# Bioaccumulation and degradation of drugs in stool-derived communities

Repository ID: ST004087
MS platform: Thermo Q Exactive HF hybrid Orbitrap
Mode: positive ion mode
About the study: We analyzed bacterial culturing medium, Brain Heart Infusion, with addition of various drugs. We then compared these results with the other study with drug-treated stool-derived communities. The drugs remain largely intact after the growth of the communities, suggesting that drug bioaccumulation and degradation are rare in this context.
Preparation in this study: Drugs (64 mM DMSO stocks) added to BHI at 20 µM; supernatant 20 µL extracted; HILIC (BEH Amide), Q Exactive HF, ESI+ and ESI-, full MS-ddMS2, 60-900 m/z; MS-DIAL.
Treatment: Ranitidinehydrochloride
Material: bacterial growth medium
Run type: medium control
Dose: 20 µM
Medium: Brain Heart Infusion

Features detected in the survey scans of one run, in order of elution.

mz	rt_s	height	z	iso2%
84.0560	118	5.0e5	-	-
280.9955	118	4.8e5	-	-
208.1556	118	4.2e5	-	-
75.0688	118	4.0e5	-	-
90.0917	119	4.8e6	1	-
402.3076	119	2.2e6	1	-
298.1148	119	9.9e5	-	-
147.0553	119	9.2e5	-	-
246.1335	119	4.9e5	-	-
213.1598	119	4.6e5	-	-
285.1346	119	4.9e6	1	-
169.0972	119	4.1e6	1	-
200.0918	119	2.2e6	1	-
109.0763	119	2.0e6	-	-
299.1965	119	1.3e6	-	-
303.1340	119	1.2e6	-	-
554.3298	119	1.2e6	1	-
138.1027	119	8.3e5	-	-
152.0819	119	4.0e5	-	-
252.1474	120	2.9e6	-	-
264.1707	120	2.8e6	-	-
131.0947	120	2.8e6	-	-
441.3072	120	2.2e6	1	-
594.3974	120	1.9e6	1	-
169.0608	120	1.6e6	-	-
625.3667	120	1.5e6	-	-
165.1023	120	1.1e6	-	-
626.3678	120	1.1e6	-	-
473.3447	120	1.0e6	-	-
351.0753	120	8.9e5	-	-
110.0715	120	7.6e5	-	-
541.3350	120	6.3e5	-	-
273.1322	120	6.3e5	-	-
137.1415	120	5.8e5	-	-
231.1451	120	5.4e5	-	-
128.0707	120	5.0e5	-	-
223.1554	120	4.7e5	-	-
172.0716	120	4.4e5	-	-
148.1081	120	4.1e5	-	-
215.1027	120	4.0e5	-	-
130.5144	120	3.6e5	-	-
322.1872	120	3.3e5	-	-
62.7869	120	3.0e6	-	-
62.7879	120	2.2e6	-	-
370.2085	120	2.2e6	1	-
518.2588	120	1.5e6	1	-
186.0873	120	1.5e6	-	-
552.3756	120	1.4e6	1	-
100.0509	120	1.2e6	-	-
99.0556	120	8.2e5	-	-
534.2326	120	6.8e5	-	-
124.0672	120	5.3e5	-	-
550.1960	120	5.0e5	-	-
219.1241	120	4.6e5	-	-
189.1023	120	4.5e5	-	-
390.2233	120	4.4e5	-	-
291.1162	120	4.3e5	-	-
839.5217	120	4.2e5	1	-
838.4446	120	3.9e5	-	-
282.1333	120	3.9e5	-	-
63.0378	120	3.8e5	-	-
212.0741	120	3.5e5	-	-
196.0969	120	1.3e6	-	-
333.1810	120	1.1e6	-	-
273.1598	120	1.1e6	-	-
588.4330	120	8.6e5	-	-
252.1693	120	7.2e5	-	-
241.1545	120	7.0e5	-	-
271.1441	120	6.3e5	-	-
116.1073	120	5.8e5	-	-
871.4914	120	5.4e5	1	-
81.0452	120	4.3e5	-	-
495.3287	120	4.1e5	-	-
283.1651	120	3.7e5	-	-
124.0699	120	3.4e5	-	-
237.1233	121	4.8e6	1	-
139.0866	121	4.6e6	1	-
740.4555	121	3.9e6	1	11
200.1030	121	3.1e6	-	-
331.1434	121	2.8e6	-	-
362.1934	121	2.0e6	1	-
247.1189	121	2.0e6	-	-
239.1390	121	1.5e6	-	-
627.3169	121	1.3e6	1	-
210.1125	121	1.3e6	-	-
572.3449	121	9.3e5	-	-
671.4128	121	8.5e5	1	-
453.1806	121	7.6e5	-	-
221.1285	121	6.3e5	-	-
429.3070	121	5.7e5	-	-
198.1601	121	5.5e5	-	-
678.3953	121	3.9e5	-	-
199.1190	121	3.7e5	-	-
470.2612	121	3.6e5	-	-
419.2150	121	2.4e6	1	-
310.1874	121	7.5e5	-	-
267.1687	121	5.3e5	-	-
217.1295	121	4.3e5	-	-
607.3198	121	3.9e5	-	-
223.0938	122	4.5e6	1	-
489.3648	122	3.1e6	1	-
452.2506	122	1.9e6	1	-
61.2958	122	1.5e6	-	-
163.1230	122	1.2e6	-	-
61.2968	122	1.1e6	-	-
328.1657	122	1.1e6	1	-
246.1832	122	9.9e5	-	-
127.0867	122	9.3e5	-	-
345.1108	122	7.3e5	-	-
120.0657	122	6.9e5	-	-
366.2250	122	5.6e5	-	-
113.0478	122	5.4e5	-	-
453.2820	122	4.8e5	-	-
165.1135	122	3.6e5	-	-
197.1285	122	4.6e6	1	-
216.0979	122	2.5e6	-	-
303.2391	122	2.0e6	1	-
374.1711	122	9.8e5	1	-
561.3130	122	7.1e5	-	-
137.0710	122	5.0e5	-	-
692.3976	122	4.7e5	-	-
152.0706	122	4.7e5	-	-
199.0714	122	4.5e5	-	-
717.4550	122	3.5e5	-	-
148.0605	122	3.4e5	-	-
287.1422	122	8.4e5	-	-
348.1553	122	8.4e5	-	-
327.2389	122	8.2e5	-	-
166.1339	122	7.4e5	-	-
531.3290	122	6.7e5	1	-
644.4128	122	6.1e5	1	-
240.1018	122	6.0e5	-	-
233.0590	122	5.1e5	-	-
244.0968	122	4.2e5	-	-
259.1288	122	3.9e5	-	-
228.1706	123	1.5e6	-	-
445.2447	123	1.3e6	2	-
540.3755	123	9.2e5	1	-
401.2758	123	8.4e5	-	-
332.2080	123	6.3e5	-	-
417.2496	123	5.4e5	-	-
228.1230	123	3.6e5	-	-
378.2390	123	2.7e6	1	-
232.1182	123	1.3e6	-	-
303.1339	123	9.7e5	-	-
496.3242	123	7.8e5	1	-
491.2865	123	5.9e5	1	-
392.1815	123	5.7e5	-	-
523.3607	123	4.7e5	-	-
208.1081	123	3.7e5	-	-
439.1647	124	2.2e6	1	-
498.3287	124	1.8e6	1	-
249.0905	124	1.5e6	-	-
228.0979	124	6.4e5	-	-
158.0812	124	6.0e5	-	-
126.0775	124	5.5e5	-	-
435.2601	124	4.4e5	-	-
225.1599	124	3.8e5	-	-
316.1868	124	3.4e5	-	-
140.0706	124	3.0e6	1	-
211.1441	124	3.0e6	1	-
268.1292	124	2.1e6	1	-
131.1180	124	2.0e6	-	-
174.1237	124	1.4e6	-	-
213.1233	124	1.2e6	-	-
151.0866	124	1.0e6	-	-
678.4184	124	6.5e5	1	-
101.0712	124	5.5e5	-	-
324.1455	124	5.5e5	-	-
157.0972	124	5.0e5	-	-
243.0799	124	4.7e5	-	-
684.3725	124	4.6e5	1	-
385.2083	124	4.4e5	-	-
301.2484	124	4.4e5	-	-
174.1125	124	4.3e5	-	-
892.4899	124	4.2e5	-	-
240.1231	124	3.9e5	-	-
358.1430	124	3.9e5	-	-
429.2346	124	3.6e5	-	-
171.1128	124	3.0e6	1	-
113.0712	124	1.9e6	-	-
155.1179	124	1.3e6	-	-
282.1924	124	1.2e6	-	-
239.0849	124	1.1e6	-	-
106.0865	124	9.7e5	-	-
415.2915	124	8.7e5	1	-
414.2234	124	8.3e5	-	-
359.2077	124	8.0e5	-	-
185.1285	124	7.8e5	-	-
154.1087	124	6.8e5	-	-
273.1443	124	5.3e5	-	-
126.0663	124	4.6e5	-	-
436.2194	124	3.7e5	-	-
314.0917	125	3.9e6	1	-
377.1456	125	2.5e6	1	-
210.1125	125	1.7e6	-	-
172.0968	125	1.2e6	-	-
270.2176	125	8.4e5	-	-
238.1187	125	8.0e5	-	-
532.3136	125	6.3e5	-	-
